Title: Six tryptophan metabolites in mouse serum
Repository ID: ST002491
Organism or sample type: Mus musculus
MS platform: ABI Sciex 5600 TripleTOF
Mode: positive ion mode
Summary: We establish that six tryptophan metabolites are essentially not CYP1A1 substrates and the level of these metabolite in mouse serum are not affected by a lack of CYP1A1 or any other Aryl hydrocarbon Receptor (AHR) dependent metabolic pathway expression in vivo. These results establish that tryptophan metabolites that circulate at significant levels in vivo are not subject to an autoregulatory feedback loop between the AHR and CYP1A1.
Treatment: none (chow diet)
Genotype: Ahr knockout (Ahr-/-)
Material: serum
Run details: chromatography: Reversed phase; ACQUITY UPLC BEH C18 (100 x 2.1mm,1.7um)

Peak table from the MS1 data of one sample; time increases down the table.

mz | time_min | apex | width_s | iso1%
195.1010 | 13.12 | 2.5e3 | 21 | -
167.0699 | 13.12 | 1.8e3 | 8 | -
468.2646 | 13.17 | 5.6e4 | 16 | -
428.2723 | 13.17 | 2.3e4 | 10 | -
399.3292 | 13.17 | 6.0e3 | 10 | -
370.3543 | 13.17 | 3.5e3 | 96 | -
934.5189 | 13.17 | 3.1e3 | 13 | -
427.2695 | 13.21 | 4.0e3 | 13 | -
471.3119 | 13.21 | 1.9e3 | 23 | -
492.3082 | 13.25 | 3.2e3 | 13 | -
353.2293 | 13.30 | 8.1e3 | 10 | -
313.2371 | 13.30 | 4.7e3 | 13 | -
385.2337 | 13.30 | 2.1e3 | 10 | -
257.1745 | 13.34 | 1.5e4 | 8 | -
279.1569 | 13.34 | 3.9e3 | 18 | -
398.3358 | 13.34 | 2.2e3 | 16 | -
380.2556 | 13.38 | 5.3e4 | 8 | 18
828.5492 | 13.38 | 3.8e4 | 36 | 50
357.2786 | 13.43 | 1.3e5 | 8 | 29
785.5897 | 13.43 | 2.6e4 | 8 | -
387.2889 | 13.43 | 1.1e4 | 16 | -
457.3301 | 13.43 | 8.2e3 | 8 | -
375.2884 | 13.43 | 7.4e3 | 13 | -
415.2809 | 13.43 | 4.7e3 | 8 | -
492.2404 | 13.43 | 2.3e3 | 8 | -
831.5630 | 13.43 | 1.8e3 | 36 | -
792.5504 | 13.43 | 1.8e3 | 34 | -
473.3258 | 13.43 | 1.7e3 | 18 | -
844.5208 | 13.43 | 1.6e3 | 13 | -
500.2757 | 13.47 | 1.2e4 | 10 | 35
491.2937 | 13.47 | 4.5e3 | 16 | -
909.6629 | 13.47 | 2.7e3 | 8 | -
524.2725 | 13.47 | 1.5e3 | 18 | -
542.3232 | 13.51 | 3.2e5 | 10 | -
543.3264 | 13.51 | 2.3e5 | 10 | -
564.3054 | 13.51 | 3.2e4 | 10 | -
807.5709 | 13.56 | 3.1e5 | 34 | 13
518.3230 | 13.56 | 3.9e4 | 10 | 27
431.7473 | 13.56 | 2.7e3 | 23 | 62
814.8004 | 13.56 | 2.5e3 | 70 | -
541.3078 | 13.56 | 2.0e3 | 16 | -
506.3234 | 13.56 | 1.8e3 | 23 | -
891.8158 | 13.56 | 1.7e3 | 23 | -
812.6154 | 13.56 | 1.7e3 | 23 | -
427.3193 | 13.56 | 1.6e3 | 16 | -
432.7486 | 13.56 | 1.5e3 | 41 | -
806.5680 | 13.60 | 3.2e5 | 41 | -
832.5827 | 13.60 | 2.3e4 | 41 | -
854.5643 | 13.60 | 3.9e3 | 41 | 76
478.3293 | 13.60 | 2.8e3 | 44 | 39
890.7602 | 13.60 | 2.5e3 | 23 | -
538.4214 | 13.60 | 2.1e3 | 13 | -
811.5988 | 13.60 | 2.0e3 | 31 | -
934.5235 | 13.60 | 1.8e3 | 18 | -
706.5391 | 13.60 | 1.7e3 | 23 | 30
422.7615 | 13.60 | 1.7e3 | 41 | 77
789.6165 | 13.64 | 1.0e4 | 41 | -
754.5329 | 13.64 | 2.3e3 | 13 | -
835.6659 | 13.64 | 1.7e3 | 13 | -
494.3232 | 13.69 | 3.3e5 | 10 | 26
516.3056 | 13.69 | 3.4e4 | 10 | 32
790.5621 | 13.69 | 3.1e3 | 18 | -
497.3357 | 13.69 | 2.6e3 | 13 | -
730.5363 | 13.69 | 2.5e3 | 47 | 58
765.5237 | 13.69 | 1.6e3 | 28 | -
815.8080 | 13.69 | 1.6e3 | 36 | -
295.2257 | 13.73 | 3.7e3 | 18 | -
277.2161 | 13.73 | 3.2e3 | 10 | -
794.5638 | 13.73 | 1.8e3 | 36 | -
542.3209 | 13.77 | 4.7e4 | 8 | -
301.2160 | 13.77 | 1.5e4 | 8 | -
431.3137 | 13.77 | 5.6e3 | 13 | -
756.5508 | 13.77 | 4.2e3 | 39 | -
815.6361 | 13.77 | 2.1e3 | 36 | 64
636.3836 | 13.77 | 1.6e3 | 18 | -
678.4665 | 13.77 | 1.5e3 | 18 | -
457.3305 | 13.81 | 4.3e3 | 10 | -
528.3013 | 13.81 | 4.0e3 | 13 | -
548.2761 | 13.81 | 3.7e3 | 13 | -
704.4191 | 13.81 | 1.8e3 | 31 | -
705.5753 | 13.81 | 1.5e3 | 18 | -
568.3384 | 13.86 | 1.2e6 | 10 | 44
590.3210 | 13.86 | 8.9e4 | 8 | 33
526.2918 | 13.86 | 5.2e4 | 13 | -
483.3233 | 13.86 | 7.5e3 | 13 | -
575.2551 | 13.86 | 5.1e3 | 8 | -
429.3734 | 13.86 | 3.8e3 | 18 | -
580.3613 | 13.86 | 1.5e3 | 47 | -
544.3392 | 13.90 | 1.1e6 | 8 | 35
566.3207 | 13.90 | 6.6e4 | 13 | -
502.2916 | 13.90 | 6.1e4 | 10 | -
790.5544 | 13.90 | 3.6e3 | 23 | -
703.4101 | 13.90 | 1.7e3 | 18 | -
520.3388 | 13.94 | 2.1e6 | 8 | 36
478.2924 | 13.94 | 2.4e4 | 8 | 22
518.6870 | 13.94 | 9.4e3 | 18 | -
526.9592 | 13.94 | 8.1e3 | 16 | -
588.3732 | 13.94 | 6.0e3 | 23 | -
527.9715 | 13.94 | 4.1e3 | 13 | -
589.4372 | 13.94 | 3.5e3 | 10 | -
542.3204 | 13.99 | 7.0e4 | 8 | 30
288.6338 | 13.99 | 7.8e3 | 18 | -
765.5160 | 13.99 | 2.2e3 | 16 | -
398.3409 | 14.03 | 3.6e3 | 26 | -
407.3462 | 14.03 | 2.9e3 | 16 | -
567.3181 | 14.03 | 2.8e3 | 26 | -
772.5486 | 14.03 | 2.3e3 | 36 | -
479.3311 | 14.03 | 2.0e3 | 16 | -
570.3543 | 14.07 | 5.0e4 | 8 | -
281.2476 | 14.07 | 3.2e3 | 16 | -
775.5658 | 14.07 | 2.8e3 | 18 | -
807.5717 | 14.12 | 1.9e5 | 21 | -
508.3394 | 14.12 | 2.9e4 | 10 | -
367.2238 | 14.12 | 5.6e3 | 10 | -
530.3205 | 14.12 | 3.5e3 | 16 | -
792.5613 | 14.12 | 1.8e3 | 39 | -
496.3389 | 14.16 | 7.1e5 | 10 | 30
518.3214 | 14.16 | 8.2e4 | 10 | 24
327.2319 | 14.16 | 1.6e4 | 8 | -
454.2932 | 14.16 | 7.3e3 | 10 | -
650.4023 | 14.20 | 3.6e3 | 10 | -
774.5627 | 14.20 | 3.5e3 | 28 | -
785.5775 | 14.20 | 3.2e3 | 23 | -
811.5980 | 14.20 | 2.8e3 | 21 | -
792.5811 | 14.20 | 2.4e3 | 31 | -
617.5124 | 14.20 | 2.3e3 | 18 | -
840.6382 | 14.20 | 2.2e3 | 18 | -
385.3395 | 14.20 | 1.8e3 | 23 | -
764.6076 | 14.20 | 1.7e3 | 16 | -
706.5349 | 14.20 | 1.7e3 | 18 | 53
658.4168 | 14.20 | 1.4e3 | 16 | -
782.5677 | 14.25 | 9.1e4 | 23 | 48
828.5489 | 14.25 | 3.2e4 | 28 | 45
343.2247 | 14.25 | 2.5e4 | 8 | -
804.5498 | 14.25 | 1.5e4 | 23 | 68
833.5855 | 14.25 | 1.4e4 | 26 | -
814.6843 | 14.25 | 8.6e3 | 23 | -
756.5513 | 14.25 | 7.0e3 | 21 | 54
854.5648 | 14.25 | 5.1e3 | 26 | -
814.6297 | 14.25 | 5.1e3 | 39 | -
762.5984 | 14.25 | 4.4e3 | 28 | 50
835.6631 | 14.25 | 2.5e3 | 23 | -
676.4146 | 14.25 | 2.0e3 | 23 | -
796.5418 | 14.25 | 1.8e3 | 16 | 62
396.2218 | 14.25 | 1.5e3 | 10 | -
798.5573 | 14.25 | 1.5e3 | 13 | -
794.5611 | 14.25 | 1.5e3 | 21 | -
546.3539 | 14.29 | 6.5e5 | 10 | 36
568.3364 | 14.29 | 9.9e4 | 10 | -
754.5363 | 14.29 | 2.8e3 | 28 | -
397.2160 | 14.29 | 2.2e3 | 16 | -
505.3113 | 14.29 | 1.8e3 | 10 | -
902.5347 | 14.33 | 1.7e3 | 28 | -
496.3381 | 14.38 | 1.9e6 | 8 | 50
991.6691 | 14.38 | 1.5e6 | 8 | -
518.3200 | 14.38 | 7.4e4 | 13 | 28
454.2918 | 14.38 | 2.3e4 | 10 | 29
478.3271 | 14.38 | 6.0e3 | 16 | -
523.3574 | 14.42 | 2.7e4 | 8 | -
502.8060 | 14.42 | 7.9e3 | 10 | -
562.8336 | 14.42 | 7.8e3 | 13 | -
276.6333 | 14.42 | 4.0e3 | 18 | -
267.6461 | 14.42 | 3.7e3 | 8 | -
297.1453 | 14.42 | 2.5e3 | 13 | -
831.5563 | 14.42 | 1.7e3 | 26 | -
706.5820 | 14.46 | 3.0e3 | 18 | -
885.6685 | 14.46 | 2.9e3 | 21 | -
399.2535 | 14.46 | 2.8e3 | 10 | -
798.5653 | 14.46 | 2.1e3 | 36 | -
704.4074 | 14.46 | 1.8e3 | 31 | -
802.5349 | 14.51 | 2.7e3 | 23 | -
934.5261 | 14.51 | 1.5e3 | 16 | -
480.3077 | 14.63 | 3.4e4 | 10 | 24
540.3651 | 14.63 | 1.2e4 | 16 | -
447.3091 | 14.63 | 6.0e3 | 10 | 32
469.1844 | 14.63 | 2.6e3 | 10 | -
640.9223 | 14.63 | 1.8e3 | 21 | 84
522.3539 | 14.68 | 1.5e6 | 10 | 32
544.3362 | 14.68 | 8.6e4 | 10 | 25
289.6401 | 14.68 | 8.8e3 | 10 | -
290.6392 | 14.68 | 3.9e3 | 10 | 51
590.5195 | 14.68 | 3.8e3 | 10 | -
528.9848 | 14.68 | 3.8e3 | 8 | -
805.0130 | 14.68 | 3.3e3 | 8 | -
835.5924 | 14.68 | 1.5e3 | 34 | -
572.3669 | 14.72 | 3.8e3 | 10 | -
480.3435 | 14.72 | 3.1e3 | 16 | -
573.3753 | 14.72 | 2.9e3 | 13 | -
772.5400 | 14.72 | 2.8e3 | 16 | -
786.5099 | 14.72 | 1.8e3 | 16 | -
397.3858 | 14.72 | 1.8e3 | 16 | 40
853.5470 | 14.72 | 1.7e3 | 13 | -
570.3640 | 14.72 | 1.7e3 | 13 | -
791.6833 | 14.72 | 1.4e3 | 16 | -
482.3587 | 14.76 | 4.1e4 | 10 | -
504.3420 | 14.76 | 4.8e3 | 16 | 27
608.4629 | 14.76 | 4.8e3 | 36 | 34
401.7628 | 14.76 | 2.1e3 | 34 | -
703.5729 | 14.85 | 8.4e4 | 54 | 39
343.2854 | 14.85 | 2.5e4 | 36 | 54
